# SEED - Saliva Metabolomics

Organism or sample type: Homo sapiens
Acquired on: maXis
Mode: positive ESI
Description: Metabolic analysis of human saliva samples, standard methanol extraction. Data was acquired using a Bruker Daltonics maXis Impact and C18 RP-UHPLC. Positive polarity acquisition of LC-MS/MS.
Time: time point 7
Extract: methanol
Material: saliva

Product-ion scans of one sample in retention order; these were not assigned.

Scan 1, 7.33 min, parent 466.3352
mz,intensity
98.985,2
155.014,6
294.320,100
295.324,35
296.325,3
312.332,27
313.336,8
392.299,8
448.325,6
466.335,10

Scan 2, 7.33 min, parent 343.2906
mz,intensity
86.098,9
98.985,9
125.003,18
184.076,100
264.272,63
265.276,5
266.290,17
296.295,6

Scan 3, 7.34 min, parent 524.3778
mz,intensity
89.062,5
104.110,14
125.003,7
184.076,100
185.077,6
262.932,3
339.295,3
341.309,7
506.365,6
524.377,17

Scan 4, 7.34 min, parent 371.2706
mz,intensity
71.085,2
80.950,3
85.101,3
104.109,3
118.921,2
162.953,5
180.962,12
198.969,3
216.980,3
264.271,7
265.273,3
324.330,100
325.334,20
326.338,7
362.261,4
362.767,3
369.385,15
371.271,3

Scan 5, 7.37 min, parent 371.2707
mz,intensity
85.103,3
86.098,3
95.086,4
104.105,5
162.951,12
180.959,6
198.969,7
216.983,10
240.035,3
257.163,3
262.154,3
264.271,15
267.280,3
323.255,5
324.331,100
325.334,16
326.338,4
356.270,3
369.386,14
371.266,5

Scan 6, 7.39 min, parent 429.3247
mz,intensity
80.949,1
142.940,4
184.077,1
311.301,12
312.302,4
324.330,3
355.222,2
427.217,19
429.324,100

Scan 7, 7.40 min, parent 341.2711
mz,intensity
86.098,7
123.119,6
125.002,14
166.068,5
184.076,60
185.081,6
256.265,8
264.273,50
265.274,18
341.272,100

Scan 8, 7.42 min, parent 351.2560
mz,intensity
82.068,8
83.085,5
86.098,10
98.983,4
125.002,19
184.076,100
185.083,7
264.271,58
265.276,15

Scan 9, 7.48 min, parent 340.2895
mz,intensity
81.072,4
95.087,8
109.103,6
123.120,4
133.102,4
135.124,4
142.161,9
147.116,5
154.123,7
155.127,5
156.179,4
172.137,5
184.077,19
263.241,6
264.271,14
280.267,80
281.271,13
298.277,100
299.282,22
300.283,5
322.276,4
340.290,16

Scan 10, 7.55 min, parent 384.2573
mz,intensity
86.099,6
103.056,6
128.109,3
131.052,15
135.046,100
136.051,10
137.062,4
145.067,5
149.064,5
157.067,5
159.084,3
161.061,8
171.083,7
175.076,4
184.075,4
187.078,8
283.172,6
384.255,18

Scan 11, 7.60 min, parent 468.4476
mz,intensity
85.066,3
102.094,12
123.119,2
311.298,61
312.302,12
328.326,16
329.330,4
368.357,100
369.360,29
370.363,3
412.384,3
468.447,61

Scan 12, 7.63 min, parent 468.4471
mz,intensity
84.083,3
85.066,3
102.093,13
123.118,3
311.299,66
312.302,15
328.326,11
329.328,3
368.357,100
369.360,25
370.366,3
468.447,51

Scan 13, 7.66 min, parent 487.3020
mz,intensity
263.050,38
264.053,6
319.113,70
320.116,13
375.176,100
376.180,24
377.183,4
393.194,2
431.240,13
432.244,2

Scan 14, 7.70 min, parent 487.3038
mz,intensity
263.051,32
264.051,4
264.273,3
319.113,69
320.116,19
337.121,2
362.269,2
371.268,6
371.777,4
375.127,3
375.176,100
376.181,33
377.176,3
431.240,9
436.219,3

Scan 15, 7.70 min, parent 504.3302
mz,intensity
180.960,2
263.051,11
264.272,4
273.185,22
274.187,7
319.114,44
320.115,10
321.119,3
362.262,5
371.266,8
371.768,3
375.177,100
376.180,27
377.182,4
431.239,36
432.248,10
433.240,2
453.221,11
487.303,11
488.307,6
501.378,4

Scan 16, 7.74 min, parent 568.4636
mz,intensity
81.073,2
102.093,11
123.119,17
124.120,2
215.129,7
311.299,42
312.301,10
328.327,3
368.357,100
369.360,27
370.365,4
394.373,5
450.437,2
568.464,25

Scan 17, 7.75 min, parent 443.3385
mz,intensity
98.986,6
184.071,4
441.232,11
443.338,100

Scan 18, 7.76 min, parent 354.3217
mz,intensity
81.072,4
86.098,7
104.110,5
111.061,4
113.079,5
125.001,27
148.088,4
184.076,100
230.142,6
256.267,5
264.272,73
265.280,4

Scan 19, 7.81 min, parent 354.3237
mz,intensity
109.102,5
125.002,17
166.068,4
184.075,100
236.236,6
264.271,58
265.274,10
280.313,5
292.300,10
293.306,4

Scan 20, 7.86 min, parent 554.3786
mz,intensity
117.095,2
175.132,4
184.075,3
299.201,31
300.202,7
309.285,2
313.206,4
331.216,2
389.258,8
447.295,5
448.297,4
505.338,4
551.638,5
552.661,3
554.378,100

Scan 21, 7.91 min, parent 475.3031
mz,intensity
109.099,2
175.016,3
251.051,100
252.054,15
269.056,2
307.113,91
308.116,12
309.118,3
363.176,83
364.181,24
419.239,2
420.239,3

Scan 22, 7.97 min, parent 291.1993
mz,intensity
118.043,3
133.067,36
161.062,100
162.067,12
179.075,4

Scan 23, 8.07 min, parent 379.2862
mz,intensity
131.006,8
149.013,3
184.073,4
321.213,7
322.210,5
339.224,17
340.228,18
354.199,3
357.233,9
358.245,6
379.286,100

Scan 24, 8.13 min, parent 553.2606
mz,intensity
119.087,2
120.090,1
133.070,1
184.073,1
405.174,1
419.189,6
550.634,13
551.637,6
553.260,100

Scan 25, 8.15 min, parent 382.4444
mz,intensity
116.076,2
212.240,2
214.257,22
215.257,3
216.264,1
310.316,2
311.298,2
382.445,100

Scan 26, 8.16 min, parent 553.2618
mz,intensity
199.136,4
419.188,9
550.632,34
551.637,22
553.261,100

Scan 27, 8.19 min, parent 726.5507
mz,intensity
146.983,8
184.075,68
337.278,100
338.280,26
339.292,19
362.309,5
390.278,16
540.479,9
542.495,25
543.502,6
585.528,24
586.534,13
588.539,15
589.526,7
589.562,11
664.472,10
666.491,22
667.497,9
684.508,6
686.516,11
723.528,6
724.545,5

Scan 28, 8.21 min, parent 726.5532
mz,intensity
146.983,5
164.010,6
184.075,61
263.242,5
306.286,5
337.277,100
338.282,23
339.293,21
362.307,5
390.280,14
391.283,5
540.481,6
542.499,25
543.496,11
585.527,19
586.532,12
588.538,8
589.555,8
666.489,17
667.493,8
684.506,6
686.514,8

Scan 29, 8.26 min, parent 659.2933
mz,intensity
168.068,4
264.279,7
299.262,5
395.093,3
522.533,13
523.462,4
526.197,4
639.306,4
659.291,100

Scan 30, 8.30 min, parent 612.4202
mz,intensity
109.104,2
117.094,5
157.126,2
175.135,3
184.075,3
186.131,1
313.201,3
331.216,3
389.254,5
426.402,1
437.232,4
447.297,7
503.318,2
505.334,4
506.336,2
563.383,4
609.476,2
612.420,100

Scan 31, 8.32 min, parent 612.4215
mz,intensity
117.094,4
123.121,3
186.127,4
283.262,3
323.274,7
437.230,4
447.294,6
505.336,4
609.477,3
612.418,100

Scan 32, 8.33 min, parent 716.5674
mz,intensity
135.117,2
184.076,100
185.079,8
280.303,3
282.284,7
293.288,3
308.298,2
325.279,4
339.293,42
340.295,12
378.280,5
379.286,2
573.495,5
574.493,2
575.540,4
716.566,3

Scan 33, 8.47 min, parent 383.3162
mz,intensity
131.003,4
132.996,4
144.999,6
154.996,6
155.016,6
158.979,5
169.033,8
170.997,6
172.993,7
174.991,6
176.989,8
184.989,9
185.011,9
187.007,18
188.009,5
189.007,10
191.002,14
199.004,5
201.000,6
201.021,6
381.301,48
383.317,100

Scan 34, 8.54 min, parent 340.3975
mz,intensity
93.068,5
184.076,11
298.319,5
340.397,100

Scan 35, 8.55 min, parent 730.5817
mz,intensity
85.101,2
184.075,100
185.078,4
306.281,4
337.276,6
338.281,4
339.292,7
589.557,25
590.562,13
591.561,3

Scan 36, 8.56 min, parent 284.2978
mz,intensity
88.078,5
93.073,4
97.102,3
102.093,6
116.107,2
149.134,4
200.202,3
282.285,3
284.297,100

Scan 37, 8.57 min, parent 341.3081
mz,intensity
184.076,78
285.282,41
341.307,100

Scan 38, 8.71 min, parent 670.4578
mz,intensity
114.092,3
138.056,24
168.066,5
184.076,3
186.078,4
204.087,5
233.179,3
264.271,26
265.270,7
282.284,11
283.290,3
300.296,3
311.261,5
337.273,3
447.299,3
505.341,5
622.421,3
650.646,4
670.457,100

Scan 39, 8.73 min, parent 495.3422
mz,intensity
155.011,5
495.343,100

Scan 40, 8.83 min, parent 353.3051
mz,intensity
86.097,1
97.047,1
109.105,1
117.076,1
121.102,1
124.090,1
125.001,1
129.077,1
176.968,2
184.075,21
185.079,2
264.276,1
353.305,100

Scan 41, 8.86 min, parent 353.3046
mz,intensity
61.012,3
75.028,3
77.007,4
80.949,3
86.098,3
97.047,5
99.065,5
109.103,3
117.073,5
125.002,11
184.074,100
185.077,7
230.141,4
264.273,6
353.304,85

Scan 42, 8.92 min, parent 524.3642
mz,intensity
173.156,2
184.076,2
521.388,4
522.382,3
522.600,8
524.363,100

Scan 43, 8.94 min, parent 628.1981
mz,intensity
73.048,9
149.047,7
207.034,6
223.065,51
224.066,11
225.045,22
267.001,15
281.054,18
285.012,35
286.013,8
297.086,6
299.064,38
300.067,9
341.021,11
355.072,100
356.073,32
357.070,23
359.031,18
360.033,7
371.104,20
372.105,7
429.093,9

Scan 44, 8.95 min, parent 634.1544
mz,intensity
73.048,5
223.065,7
224.066,7
225.063,10
283.050,6
287.010,6
288.011,6
299.062,5
300.067,5
301.064,8
329.244,6
356.072,15
357.070,17
358.070,15
359.073,5
360.032,5
373.092,4
383.320,7
411.351,5
467.411,7
489.394,5
634.155,100

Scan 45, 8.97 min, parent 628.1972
mz,intensity
73.047,8
149.046,9
223.066,52
224.066,7
225.044,21
267.001,17
281.052,12
282.053,7
285.012,44
286.013,8
297.084,7
299.065,34
300.068,7
301.062,6
341.019,8
355.072,100
356.074,36
357.072,15
359.031,27
371.102,25
372.105,12
373.095,6

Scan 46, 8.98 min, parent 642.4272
mz,intensity
133.085,3
138.056,4
168.065,2
264.271,4
339.293,3
391.310,4
642.426,100

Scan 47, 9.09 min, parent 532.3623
mz,intensity
140.070,7
251.126,7
282.285,17
339.293,8
529.361,7
529.424,7
530.350,7
530.488,8
532.359,100

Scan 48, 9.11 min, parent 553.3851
mz,intensity
173.153,2
298.352,2
550.631,84
551.510,2
551.634,37
553.385,100

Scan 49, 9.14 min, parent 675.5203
mz,intensity
109.105,4
123.118,5
184.075,16
264.272,28
265.272,4
280.265,6
282.283,4
311.258,3
321.246,5
377.269,4
396.425,3
536.542,22
537.548,8
538.524,22
539.533,4
575.507,4
577.518,4
660.666,5
672.489,5
672.629,9
673.506,19
675.519,100

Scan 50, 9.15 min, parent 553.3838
mz,intensity
223.064,3
298.346,4
550.632,100
551.508,3
551.635,48
553.385,19

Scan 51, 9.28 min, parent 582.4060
mz,intensity
109.102,1
115.114,1
117.093,1
142.938,1
164.922,4
166.918,1
173.156,3
224.167,3
225.169,1
265.252,1
298.203,1
316.210,2
317.214,1
339.292,1
371.244,1
429.287,1
580.456,3
580.597,1
582.405,100

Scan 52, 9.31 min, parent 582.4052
mz,intensity
115.115,2
142.942,2
164.921,15
166.915,4
173.155,2
179.110,1
223.105,2
339.298,1
564.575,3
579.441,2
579.651,1
582.405,100

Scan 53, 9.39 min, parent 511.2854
mz,intensity
142.939,100
144.936,3
283.265,6
509.318,69
509.379,3

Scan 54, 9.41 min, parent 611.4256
mz,intensity
164.922,3
173.155,2
255.170,1
255.233,11
256.239,1
283.265,7
284.267,2
371.244,1
594.587,2
609.326,1
609.495,1
611.427,100

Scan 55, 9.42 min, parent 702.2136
mz,intensity
149.047,8
184.075,70
223.065,37
224.066,9
225.045,17
267.000,12
281.053,16
285.012,26
297.084,9
299.063,41
300.064,11
341.020,19
355.072,100
356.073,34
357.070,18
359.030,39
360.032,12
361.027,7
371.103,27
372.104,10
429.091,21
430.091,10

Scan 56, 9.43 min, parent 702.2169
mz,intensity
73.048,6
149.047,7
184.075,100
223.065,24
224.065,6
225.045,11
267.001,8
281.053,11
285.012,18
297.084,7
299.064,30
300.065,7
341.021,14
355.073,63
356.073,21
357.070,11
359.030,23
360.031,8
361.027,6
371.103,12
372.105,6
429.091,14

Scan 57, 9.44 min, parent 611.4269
mz,intensity
115.111,1
173.155,3
185.134,1
255.233,5
256.240,1
283.266,2
284.269,1
311.222,1
594.581,1
611.426,100

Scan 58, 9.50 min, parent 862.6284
mz,intensity
184.075,34
185.074,4
207.998,6
252.270,10
264.271,100
265.271,30
266.280,4
282.282,16
305.977,8
490.509,6
502.503,14
503.507,5
520.513,55
521.516,20
547.473,4
548.477,5
599.503,6
603.536,8
844.620,13
845.619,6
859.573,4
859.608,5

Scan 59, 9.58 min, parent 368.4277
mz,intensity
86.097,1
124.999,1
184.074,11
184.891,1
185.078,1
237.112,1
284.298,2
285.298,1
324.327,2
325.334,1
368.427,100

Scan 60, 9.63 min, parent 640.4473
mz,intensity
115.112,1
117.091,1
173.155,2
250.253,1
251.259,1
264.267,1
265.275,1
283.264,1
429.289,1
487.323,1
496.447,1
619.621,1
640.447,100

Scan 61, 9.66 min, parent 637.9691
mz,intensity
115.113,8
173.152,11
236.239,15
238.255,11
250.255,70
251.259,10
252.270,15
253.273,6
264.270,100
265.273,10
268.267,14
278.286,10
282.279,20
283.269,7
339.292,11
495.442,22
618.627,16
619.624,10
635.158,12
635.405,6
635.477,8
635.522,7

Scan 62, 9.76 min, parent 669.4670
mz,intensity
115.112,1
119.086,5
173.154,2
185.134,1
231.196,1
264.272,1
266.288,1
284.298,2
311.220,1
311.298,2
335.217,1
339.286,1
369.266,1
391.249,1
429.279,1
533.427,1
648.670,1
649.669,1
667.435,1
667.677,1
669.467,100

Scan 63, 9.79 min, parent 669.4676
mz,intensity
115.114,1
119.087,1
173.155,3
284.300,1
311.297,1
371.240,1
648.668,1
649.676,1
669.468,100
